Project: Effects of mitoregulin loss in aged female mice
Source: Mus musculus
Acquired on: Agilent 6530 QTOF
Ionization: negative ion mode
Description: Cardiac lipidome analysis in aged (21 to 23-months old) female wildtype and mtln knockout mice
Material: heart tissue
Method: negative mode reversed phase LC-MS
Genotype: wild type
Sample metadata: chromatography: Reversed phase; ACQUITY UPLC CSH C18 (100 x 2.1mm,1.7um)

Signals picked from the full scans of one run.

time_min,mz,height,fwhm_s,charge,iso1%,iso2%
0.73,197.8,5.0e3,3,-,-,-
0.73,195.8,4.5e3,3,-,-,-
0.73,199.8,2.2e3,3,-,-,-
0.73,160.8,1.2e3,4,-,-,-
0.73,162.8,1.0e3,4,-,-,-
0.73,330.0,6.0e2,3,-,-,-
0.74,371.0,6.1e2,4,-,-,-
0.76,279.0,1.6e3,3,-,-,-
0.76,228.1,1.3e3,6,-,-,-
0.76,215.0,8.4e2,4,-,-,-
0.77,380.1,2.2e3,4,-,-,-
0.77,357.1,1.9e3,3,-,-,-
0.77,302.1,1.6e3,4,-,-,-
0.77,368.1,9.0e2,3,-,-,-
0.77,293.0,5.6e2,4,-,-,-
0.77,304.1,5.4e2,5,-,-,-
0.78,124.0,2.8e4,7,1,3,4
0.78,113.0,1.7e4,12,-,-,-
0.78,243.1,9.2e2,11,-,-,-
0.79,130.1,6.2e3,9,-,-,-
0.79,211.0,3.7e3,8,1,11,29
0.79,145.1,3.0e3,9,1,14,-
0.79,198.0,1.5e3,6,-,-,-
0.79,192.0,9.5e2,6,-,-,-
0.79,214.0,8.4e2,7,-,-,-
0.80,312.1,3.1e3,8,1,15,-
0.80,356.1,2.9e3,8,1,15,-
0.80,134.0,1.9e3,8,-,-,-
0.80,129.0,1.4e3,8,-,-,-
0.80,218.1,9.4e2,14,-,-,-
0.80,267.1,7.3e2,9,-,-,-
0.83,346.2,3.0e3,7,1,21,-
0.83,169.0,2.1e3,11,-,-,-
0.83,269.1,9.0e2,9,-,-,-
0.83,201.0,7.5e2,9,-,-,-
0.83,283.0,7.4e2,10,-,-,-
0.83,629.4,6.7e2,5,-,-,-
0.83,342.1,6.3e2,10,-,-,-
0.84,263.0,5.3e2,11,-,-,-
0.85,343.1,1.0e3,11,1,25,-
0.86,131.1,9.3e2,14,-,-,-
0.86,121.0,5.8e2,14,-,-,-
0.89,163.0,4.2e3,11,1,11,-
0.90,325.1,2.2e3,13,-,-,-
0.90,219.1,7.9e2,9,-,-,-
0.92,179.0,1.1e3,16,-,-,-
1.03,203.1,9.9e3,14,1,14,6
1.09,516.1,7.5e2,14,-,-,-
1.11,162.0,7.3e2,17,-,-,-
1.12,379.1,1.3e3,13,-,-,-
1.13,339.1,2.6e3,13,1,23,-
1.13,351.1,9.4e2,14,-,-,-
1.15,297.1,6.6e3,12,1,21,7
1.15,270.2,1.1e3,12,-,-,-
1.15,295.1,7.7e2,16,-,-,-
1.15,513.2,5.5e2,11,-,-,-
1.16,242.2,1.2e4,12,1,15,2
1.16,388.2,1.3e3,20,-,-,-
1.16,424.2,5.8e2,15,-,-,-
1.17,269.1,6.9e2,18,-,-,-
1.18,261.1,1.1e3,11,-,-,-
1.21,365.1,2.9e3,14,1,25,-
1.21,309.2,1.6e3,11,-,-,-
1.22,459.2,3.4e4,20,1,22,5
1.22,449.2,7.3e3,14,1,26,-
1.22,293.2,3.1e3,16,1,23,9
1.22,353.1,6.1e2,11,-,-,-
1.23,451.2,2.4e3,16,1,30,16
1.25,465.2,5.5e2,14,-,-,-
1.26,265.1,3.8e3,11,1,15,-
1.26,297.2,3.5e3,12,1,19,-
1.26,475.2,1.4e3,14,1,34,-
1.26,431.2,6.4e2,11,-,-,-
1.29,280.2,5.7e2,27,-,-,-
1.29,453.3,5.4e2,12,-,-,-
1.30,377.3,7.1e2,31,-,-,-
1.30,367.1,5.4e2,18,-,-,-
1.36,333.1,6.3e2,21,-,-,-
1.38,349.2,5.4e2,11,-,-,-
1.44,467.3,7.7e2,14,-,-,-
1.45,293.1,7.8e3,14,1,18,-
1.47,239.2,5.4e2,9,-,-,-
1.49,311.2,5.9e3,13,1,18,8
1.49,549.3,1.6e3,18,1,33,-
1.55,315.3,5.9e2,22,-,-,-
1.62,126.9,1.1e4,49,-,-,-
1.63,501.1,9.9e2,14,1,35,-
1.66,564.3,3.4e3,16,-,-,-
1.66,481.4,3.2e3,17,1,30,-
1.68,498.4,1.4e3,20,-,-,-
1.68,471.3,8.7e2,16,1,42,-
1.68,629.0,7.8e2,13,-,-,-
1.69,563.3,1.3e4,18,-,-,-
1.71,565.3,5.3e2,15,-,-,-
1.73,303.2,1.4e3,13,1,21,-
1.77,325.2,2.3e3,18,1,23,-
1.77,271.2,8.1e2,15,-,-,-
1.79,612.3,3.1e3,16,-,-,-
1.81,524.3,2.3e3,16,1,32,-
1.82,613.3,1.1e3,18,-,-,-
1.88,588.3,1.2e3,19,1,36,-
1.99,564.3,4.5e3,18,1,30,6
2.02,552.3,1.3e3,14,-,-,-
2.05,316.7,9.2e2,127,-,-,-
2.19,339.2,1.1e3,19,-,-,-
2.28,591.3,6.5e2,14,-,-,-
2.34,585.3,6.1e3,14,1,33,8
2.34,621.3,7.3e2,16,1,38,-
2.39,540.3,3.5e4,13,1,23,4
2.44,347.2,1.3e4,11,1,25,11
2.44,301.2,1.4e3,14,1,26,-
2.45,452.3,1.1e3,13,1,33,-
2.57,485.3,1.0e4,14,-,-,-
2.58,567.3,7.4e2,14,-,-,-
2.59,573.4,7.8e3,12,1,27,6
2.59,299.3,7.7e2,16,-,-,-
2.60,486.3,3.0e3,15,-,-,-
2.60,572.4,5.4e2,12,-,-,-
2.63,566.3,2.3e3,14,-,-,-
2.79,473.3,5.6e3,12,-,-,-
2.83,474.3,1.6e3,13,1,22,-
2.93,554.3,7.2e2,12,-,-,-
3.06,461.3,8.2e2,11,-,-,-
3.36,301.2,1.2e3,12,-,-,-
3.42,489.3,1.1e3,10,1,36,-
3.50,568.4,5.4e4,11,1,25,5
3.50,1091.7,7.5e2,8,1,47,-
3.60,480.3,3.3e3,10,1,28,-
3.66,227.2,3.5e3,7,1,15,-
3.68,681.3,4.4e3,7,1,36,10
3.68,698.3,7.9e2,6,1,43,-
3.68,671.3,6.5e2,6,-,-,-
3.68,763.2,6.0e2,8,-,-,-
3.70,377.3,9.7e2,25,-,-,-
3.74,341.3,1.8e3,7,1,28,-
3.76,655.4,9.2e2,6,1,42,-
3.79,327.2,2.0e4,8,1,21,3
3.79,667.3,8.2e2,8,-,-,-
3.80,475.3,6.0e3,8,1,28,5
3.85,375.2,5.6e3,6,1,28,-
3.87,465.3,1.6e3,9,1,23,-
3.88,365.2,9.0e2,6,-,-,-
3.89,375.3,3.2e3,6,1,24,-
3.91,464.3,1.3e3,7,-,-,-
3.91,667.5,9.0e2,7,1,41,-
3.93,303.2,1.4e4,6,1,21,2
3.95,582.4,6.3e2,8,-,-,-
3.97,711.4,5.8e2,11,-,-,-
4.04,279.2,1.3e4,6,1,18,-
4.04,329.2,2.9e3,5,1,28,28
4.10,709.3,1.8e3,5,1,33,-
4.11,463.3,6.3e2,6,-,-,-
4.12,359.2,1.4e3,6,1,34,-
4.17,643.3,1.6e3,5,1,35,-
4.17,242.2,1.0e3,6,-,-,-
4.19,419.2,2.7e4,5,1,24,6
4.19,1091.5,5.8e2,4,-,-,-
4.23,305.2,6.1e2,5,-,-,-
4.25,669.3,1.4e3,5,1,34,-
4.37,449.2,1.1e3,6,1,43,-
4.37,481.2,6.6e2,6,-,-,-
4.38,419.2,1.1e4,6,1,25,-
4.38,739.4,1.8e3,4,1,37,-
4.39,384.3,1.1e3,7,-,-,-
4.40,465.3,2.1e4,7,1,25,9
4.40,477.3,7.6e2,9,-,-,-
4.40,657.5,5.4e2,9,-,-,-
4.40,533.3,5.4e2,5,-,-,-
4.42,113.0,1.2e3,17,-,-,-
4.42,447.3,1.1e3,5,1,32,27
4.42,301.2,1.0e3,7,-,-,-
4.42,540.3,9.5e2,4,-,-,-
4.43,255.2,3.6e4,7,1,15,2
4.43,377.3,4.7e3,6,1,23,10
4.43,325.2,1.7e3,6,1,18,-
4.43,511.5,1.3e3,7,1,36,-
4.43,339.2,9.5e2,6,1,35,-
4.43,124.0,8.7e2,6,-,-,-
4.44,311.2,1.6e3,6,1,19,-
4.44,297.2,7.3e2,6,-,-,-
4.44,587.5,5.8e2,5,-,-,-
4.44,459.2,5.6e2,11,-,-,-
4.45,331.3,1.8e3,5,1,28,-
4.45,491.4,5.5e2,11,1,45,-
4.46,126.9,1.8e4,17,-,-,-
4.46,613.5,1.8e3,5,1,48,-
4.50,739.4,1.8e3,4,1,37,-
4.51,1075.5,1.6e3,4,1,50,19
4.51,479.3,1.1e3,6,1,30,-
4.52,281.2,9.3e3,5,1,18,-
4.52,487.3,8.4e2,4,-,-,-
4.53,639.6,1.2e3,6,1,44,-
4.55,723.6,1.9e3,6,1,43,-
4.55,524.3,7.0e2,4,-,-,-
4.56,393.3,1.9e3,5,1,30,-
4.56,395.3,9.5e2,6,-,-,-
4.57,403.3,5.6e3,6,1,21,-
4.65,501.2,8.9e2,6,1,52,-
4.65,519.2,8.1e2,6,1,46,-
4.69,205.1,5.8e2,3,-,-,-
